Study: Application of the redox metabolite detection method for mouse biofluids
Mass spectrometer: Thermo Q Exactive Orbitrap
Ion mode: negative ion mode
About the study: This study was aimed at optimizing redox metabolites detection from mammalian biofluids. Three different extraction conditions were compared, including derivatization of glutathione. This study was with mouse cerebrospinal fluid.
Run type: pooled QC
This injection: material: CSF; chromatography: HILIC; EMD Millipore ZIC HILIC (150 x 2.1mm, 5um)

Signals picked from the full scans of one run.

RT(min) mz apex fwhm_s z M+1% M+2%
14.13 115.076 4.1e5 16 - - -
14.13 135.030 3.5e5 32 - - -
14.13 145.098 2.5e5 24 1 10 -
14.13 129.019 2.5e5 17 1 7 -
14.13 306.985 4.8e4 5 - - -
14.13 169.087 3.6e4 12 - - -
14.13 194.082 3.5e4 493 - - -
14.13 212.002 3.4e4 35 - - -
14.13 173.118 2.6e4 14 - - -
14.13 187.061 2.6e4 23 - - -
14.13 141.056 2.5e4 25 - - -
14.13 111.028 2.4e4 40 - - -
14.16 258.921 6.3e4 191 - - -
14.16 220.147 3.9e4 6 - - -
14.16 169.098 2.3e4 6 - - -
14.18 153.113 8.1e4 26 - - -
14.18 204.913 7.9e4 428 - - -
14.18 296.883 2.8e4 12 - - -
14.21 115.076 3.9e5 11 - - -
14.21 121.030 3.2e5 17 - - -
14.21 96.977 7.3e4 6 - - -
14.21 116.929 3.4e4 29 - - -
14.23 117.019 2.2e5 47 - - -
14.23 134.047 2.5e4 15 - - -
14.28 94.993 1.4e5 18 - - -
14.31 170.010 2.4e4 31 - - -
14.34 306.985 8.3e4 3 - - -
14.34 209.030 2.3e4 53 - - -
14.39 89.024 3.9e5 5 - - -
14.39 80.965 1.4e5 18 - - -
14.39 213.999 7.8e4 102 - - -
14.39 334.896 5.1e4 88 - - -
14.41 115.076 4.0e5 8 - - -
14.41 110.025 2.6e5 26 - - -
14.41 220.147 4.5e4 8 - - -
14.44 122.968 1.5e5 203 - - -
14.44 94.993 1.5e5 9 - - -
14.44 96.977 7.0e4 8 - - -
14.44 220.936 4.5e4 6 - - -
14.44 172.917 2.4e4 44 - - -
14.46 89.024 3.9e5 11 - - -
14.46 394.965 2.2e5 4 1 13 -
14.49 90.971 2.4e5 14 - - -
14.49 169.087 4.3e4 72 - - -
14.49 221.182 3.4e4 6 - - -
14.49 93.019 3.3e4 15 - - -
14.51 115.076 4.2e5 17 - - -
14.51 94.993 1.5e5 9 - - -
14.51 170.010 2.8e4 38 - - -
14.56 381.970 8.0e4 24 - - -
14.56 350.871 2.3e4 3 - - -
14.59 394.965 4.0e5 3 1 18 -
14.59 306.986 3.1e4 4 - - -
14.59 111.045 3.1e4 60 - - -
14.61 201.113 2.6e4 66 - - -
14.66 121.029 3.3e5 27 - - -
14.66 125.097 2.7e4 48 - - -
14.66 249.171 2.5e4 6 - - -
14.69 306.985 7.7e4 3 - - -
14.69 93.019 4.3e4 12 - - -
14.69 134.047 3.0e4 20 - - -
14.69 174.108 2.7e4 15 - - -
14.71 129.019 2.0e5 20 1 9 -
14.71 111.009 1.7e5 45 - - -
14.74 173.104 2.8e5 24 - - -
14.74 195.086 5.8e4 24 - - -
14.74 432.942 3.7e4 6 - - -
14.74 301.051 2.7e4 14 - - -
14.76 221.182 2.4e4 8 - - -
14.79 110.025 2.6e5 27 - - -
14.79 205.095 6.0e4 23 - - -
14.79 74.994 5.2e4 438 - - -
14.79 138.093 4.1e4 23 - - -
14.79 220.936 3.9e4 6 - - -
14.81 183.113 2.5e5 24 - - -
14.81 131.083 5.3e4 27 - - -
14.81 298.047 3.9e4 29 - - -
14.81 163.113 2.6e4 15 - - -
14.81 245.087 2.3e4 17 - - -
14.84 93.019 4.4e4 17 - - -
14.84 444.948 3.0e4 10 - - -
14.86 378.988 6.0e4 19 1 18 -
14.86 198.990 3.8e4 9 - - -
14.89 89.024 3.8e5 8 1 4 -
14.89 134.047 2.8e4 12 - - -
14.91 213.982 2.2e5 33 1 8 5
14.91 129.019 1.9e5 14 - - -
14.91 80.965 1.6e5 38 - - -
14.91 108.046 2.7e4 18 - - -
14.91 143.035 2.5e4 89 - - -
14.94 434.844 2.4e4 14 - - -
15.01 89.024 3.7e5 12 - - -
15.01 117.019 2.3e5 15 - - -
15.01 111.009 1.8e5 80 - - -
15.01 389.476 2.6e4 8 - - -
15.04 392.864 2.5e4 6 - - -
15.11 134.047 2.7e4 8 - - -
15.16 94.993 1.8e5 35 - - -
15.16 332.063 1.3e5 2 - - -
15.16 306.985 9.0e4 3 - - -
15.16 152.989 4.5e4 8 - - -
15.16 257.981 4.1e4 3 - - -
15.16 364.991 3.6e4 3 - - -
15.16 144.976 2.6e4 209 - - -
15.19 135.030 3.9e5 47 - - -
15.19 105.019 1.5e5 60 - - -
15.19 115.004 9.3e4 15 - - -
15.19 84.009 4.7e4 193 - - -
15.22 115.076 4.1e5 30 - - -
15.22 89.024 3.8e5 6 - - -
15.22 121.030 3.3e5 80 - - -
15.22 156.943 2.7e5 424 - - -
15.22 117.019 2.2e5 6 - - -
15.22 129.019 2.0e5 167 - - -
15.22 221.182 2.7e4 5 - - -
15.22 149.061 2.4e4 27 - - -
15.27 121.041 3.1e4 75 - - -
15.27 400.868 2.6e4 23 - - -
15.29 332.063 3.1e4 3 - - -
15.29 134.047 2.7e4 14 - - -
15.32 96.977 6.9e4 5 - - -
15.34 115.076 4.2e5 45 - - -
15.34 89.024 3.6e5 8 - - -
15.34 151.051 2.4e4 8 - - -
15.37 100.986 2.0e5 54 - - -
15.37 173.958 3.5e4 36 - - -
15.39 110.025 3.1e5 23 - - -
15.39 93.035 1.8e5 142 - - -
15.39 306.986 6.8e4 3 - - -
15.39 190.919 2.3e4 29 - - -
15.42 117.019 2.2e5 17 - - -
15.42 394.851 3.3e4 24 - - -
15.42 234.945 2.5e4 13 - - -
15.47 276.932 2.6e4 11 - - -
15.49 141.056 2.3e4 15 - - -
15.54 89.024 3.8e5 11 - - -
15.54 222.915 2.1e5 423 - - -
15.54 93.019 4.3e4 45 - - -
15.54 159.066 3.4e4 45 - - -
15.54 86.025 2.6e4 29 - - -
15.54 414.846 2.5e4 9 - - -
15.54 125.061 2.4e4 62 - - -
15.54 139.077 2.3e4 9 - - -
15.57 96.977 6.6e4 9 - - -
15.57 241.145 3.9e4 6 - - -
15.59 90.971 2.3e5 11 - - -
15.62 265.148 6.4e4 7 1 11 -
15.62 152.989 5.6e4 5 - - -
15.62 416.947 4.4e4 4 - - -
15.62 199.983 3.0e4 15 - - -
15.62 297.153 2.5e4 9 - - -
15.64 135.030 3.1e5 44 - - -
15.67 198.990 3.3e4 18 - - -
15.69 94.993 2.1e5 26 - - -
15.69 151.040 1.5e5 118 - - -
15.72 221.182 3.6e4 9 - - -
15.72 166.023 2.6e4 51 - - -
15.72 223.134 2.3e4 9 - - -
15.74 80.965 1.5e5 91 - - -
15.74 306.986 9.9e4 3 - - -
15.74 153.092 2.6e4 128 - - -
15.77 89.024 4.1e5 9 - - -
15.77 110.025 2.7e5 20 - - -
15.77 96.977 5.9e4 6 - - -
15.77 148.962 3.0e4 321 - - -
15.77 163.113 2.7e4 60 - - -
15.79 94.993 2.4e5 6 - - -
15.79 90.971 2.3e5 9 - - -
15.82 251.947 3.0e4 5 - - -
15.84 145.051 6.4e4 387 - - -
15.87 105.056 3.3e4 133 - - -
15.87 157.051 2.7e4 35 - - -
15.89 122.968 1.5e5 71 - - -
15.92 90.971 2.4e5 26 - - -
15.92 179.056 2.8e4 35 - - -
15.92 158.976 2.6e4 27 - - -
15.94 117.019 2.2e5 33 - - -
15.97 134.047 2.8e4 33 - - -
15.99 89.024 3.7e5 9 - - -
15.99 105.019 1.4e5 91 - - -
15.99 256.890 4.6e4 33 - - -
15.99 133.066 2.5e4 63 - - -
16.02 93.019 3.8e4 36 - - -
16.02 163.077 2.6e4 14 - - -
16.07 94.993 2.5e5 17 - - -
16.07 306.985 1.1e5 3 - - -
16.07 259.984 3.2e4 4 - - -
16.07 159.103 2.6e4 107 - - -
16.10 362.855 2.3e4 21 - - -
16.12 169.087 4.7e4 35 - - -
16.12 131.071 2.7e4 106 - - -
16.20 89.024 3.6e5 6 - - -
16.20 306.985 1.4e5 3 - - -
16.20 332.063 5.5e4 3 - - -
16.20 259.984 3.6e4 3 - - -
16.20 364.991 3.1e4 5 - - -
16.20 134.047 2.5e4 18 - - -
16.22 94.993 2.5e5 8 - - -
16.22 221.182 3.3e4 13 - - -
16.22 211.134 2.7e4 71 - - -
